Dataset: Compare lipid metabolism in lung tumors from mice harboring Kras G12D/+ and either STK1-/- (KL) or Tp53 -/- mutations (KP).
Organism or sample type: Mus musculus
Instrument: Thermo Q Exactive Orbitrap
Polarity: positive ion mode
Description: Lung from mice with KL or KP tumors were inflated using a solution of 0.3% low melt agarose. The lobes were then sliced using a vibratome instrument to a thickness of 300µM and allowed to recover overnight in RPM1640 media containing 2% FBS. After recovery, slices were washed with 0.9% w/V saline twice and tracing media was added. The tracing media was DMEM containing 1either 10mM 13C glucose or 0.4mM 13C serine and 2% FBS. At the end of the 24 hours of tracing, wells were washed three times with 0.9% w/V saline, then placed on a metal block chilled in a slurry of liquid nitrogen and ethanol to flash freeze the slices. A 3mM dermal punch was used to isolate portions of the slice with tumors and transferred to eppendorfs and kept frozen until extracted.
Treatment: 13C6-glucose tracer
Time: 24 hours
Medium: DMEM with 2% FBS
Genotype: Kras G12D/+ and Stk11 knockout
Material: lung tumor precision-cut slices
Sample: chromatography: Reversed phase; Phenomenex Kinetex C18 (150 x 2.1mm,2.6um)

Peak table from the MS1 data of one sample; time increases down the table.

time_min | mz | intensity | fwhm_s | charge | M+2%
12.76 | 579.580 | 8.5e5 | 3 | - | -
12.77 | 581.599 | 7.5e6 | 5 | 1 | 16
12.77 | 536.515 | 6.1e6 | 5 | 1 | -
12.77 | 534.509 | 6.1e6 | 4 | 1 | -
12.77 | 538.522 | 5.4e6 | 5 | 1 | -
12.77 | 532.502 | 5.1e6 | 5 | - | -
12.77 | 641.514 | 4.7e6 | 5 | 1 | -
12.77 | 541.483 | 3.2e6 | 5 | - | -
12.77 | 540.528 | 3.1e6 | 5 | 1 | -
12.77 | 563.464 | 2.4e6 | 4 | 1 | -
12.77 | 542.536 | 2.1e6 | 5 | 1 | -
12.77 | 548.556 | 2.0e6 | 5 | 1 | -
12.77 | 550.563 | 1.9e6 | 5 | - | -
12.77 | 565.532 | 1.6e6 | 5 | - | -
12.77 | 844.652 | 1.5e6 | 10 | 1 | -
12.77 | 545.546 | 1.1e6 | 3 | - | -
12.77 | 666.505 | 9.4e5 | 4 | - | -
12.78 | 599.610 | 7.6e6 | 5 | 1 | -
12.78 | 530.495 | 4.5e6 | 4 | - | -
12.78 | 780.590 | 2.8e6 | 2 | - | -
12.78 | 552.569 | 1.3e6 | 4 | - | -
12.78 | 820.738 | 9.3e5 | 21 | - | -
12.78 | 803.578 | 9.1e5 | 6 | - | -
12.78 | 585.600 | 8.6e5 | 4 | - | -
12.79 | 951.820 | 7.1e6 | 46 | - | -
12.79 | 883.758 | 1.5e6 | 15 | - | -
12.79 | 596.525 | 1.3e6 | 4 | - | -
12.79 | 856.775 | 8.5e5 | 28 | - | -
12.79 | 716.522 | 8.2e5 | 22 | - | -
12.79 | 1550.209 | 3.8e6 | 6 | 1 | -
12.79 | 1584.226 | 1.3e6 | 17 | 1 | -
12.80 | 617.514 | 6.0e6 | 5 | 1 | 10
12.80 | 697.365 | 5.5e6 | 5 | 1 | -
12.80 | 620.524 | 3.3e6 | 6 | 1 | -
12.80 | 807.635 | 1.9e6 | 6 | 1 | -
12.80 | 1542.180 | 1.8e6 | 7 | 1 | 62
12.80 | 751.585 | 1.7e6 | 6 | - | -
12.80 | 846.638 | 1.1e6 | 5 | 1 | -
12.80 | 561.488 | 1.0e6 | 5 | - | -
12.80 | 1498.121 | 1.0e6 | 5 | 1 | 104
12.80 | 759.591 | 9.4e5 | 6 | - | -
12.80 | 1566.183 | 8.7e5 | 5 | 1 | 102
12.80 | 613.555 | 7.9e5 | 6 | - | -
12.81 | 711.566 | 3.6e6 | 9 | - | -
12.81 | 801.660 | 1.3e6 | 8 | - | -
12.81 | 1537.189 | 1.2e6 | 6 | 1 | -
12.81 | 1561.238 | 1.2e6 | 5 | 1 | -
12.81 | 802.663 | 1.2e6 | 5 | - | -
12.81 | 1524.135 | 8.2e5 | 5 | - | -
12.82 | 602.513 | 3.0e6 | 5 | 1 | -
12.82 | 639.496 | 1.0e6 | 5 | - | -
12.82 | 799.653 | 1.0e6 | 4 | - | -
12.83 | 730.575 | 4.8e6 | 6 | 1 | -
12.83 | 708.556 | 4.7e6 | 9 | - | -
12.83 | 1522.177 | 1.8e6 | 8 | 1 | -
12.83 | 1492.129 | 1.3e6 | 4 | 1 | 80
12.83 | 850.630 | 1.3e6 | 16 | - | -
12.84 | 1576.225 | 7.5e6 | 5 | 1 | 65
12.84 | 605.550 | 3.0e6 | 5 | 1 | -
12.84 | 1534.176 | 2.4e6 | 5 | 1 | 59
12.84 | 574.555 | 1.8e6 | 6 | 1 | -
12.84 | 592.566 | 1.6e6 | 6 | - | -
12.84 | 515.412 | 1.6e6 | 5 | - | -
12.84 | 803.667 | 1.4e6 | 6 | - | -
12.84 | 800.656 | 1.1e6 | 6 | - | -
12.84 | 532.439 | 9.0e5 | 6 | - | -
12.84 | 1563.222 | 8.3e5 | 8 | 1 | -
12.85 | 1558.234 | 2.9e6 | 4 | - | -
12.85 | 1573.261 | 2.4e6 | 7 | 1 | 37
12.85 | 712.569 | 1.6e6 | 9 | - | -
12.85 | 758.606 | 1.1e6 | 7 | - | -
12.85 | 1601.227 | 9.6e5 | 12 | - | -
12.85 | 1584.191 | 9.1e5 | 4 | 1 | -
12.86 | 805.674 | 1.5e6 | 7 | 1 | 106
12.86 | 1626.241 | 1.4e6 | 7 | 1 | 80
12.86 | 818.566 | 1.1e6 | 6 | - | -
12.86 | 1589.237 | 1.0e6 | 5 | 1 | -
12.86 | 1630.255 | 8.9e5 | 4 | - | -
12.86 | 717.562 | 8.6e5 | 11 | - | -
12.86 | 1599.278 | 8.9e6 | 5 | 1 | 52
12.86 | 709.560 | 2.8e6 | 8 | - | -
12.86 | 614.514 | 1.6e6 | 7 | 1 | -
12.86 | 808.666 | 1.5e6 | 6 | - | -
12.86 | 1607.243 | 1.4e6 | 6 | 1 | 71
12.86 | 804.670 | 1.2e6 | 8 | - | -
12.86 | 593.569 | 9.7e5 | 5 | - | -
12.86 | 823.708 | 8.1e5 | 7 | - | -
12.87 | 1557.232 | 2.7e6 | 5 | - | -
12.88 | 1622.330 | 8.3e6 | 5 | 1 | 60
12.88 | 716.559 | 1.8e6 | 6 | - | -
12.88 | 1649.294 | 1.7e6 | 6 | 1 | 70
12.88 | 1545.230 | 1.3e6 | 8 | - | -
12.88 | 860.614 | 1.2e6 | 14 | - | -
12.88 | 819.694 | 8.0e5 | 4 | - | -
12.89 | 759.713 | 1.6e6 | 9 | - | -
12.89 | 849.624 | 1.2e6 | 9 | - | -
12.89 | 710.563 | 9.3e5 | 7 | - | -
12.90 | 595.562 | 2.1e6 | 5 | 1 | -
12.90 | 564.538 | 1.8e6 | 6 | 1 | -
12.90 | 946.719 | 1.4e6 | 6 | - | -
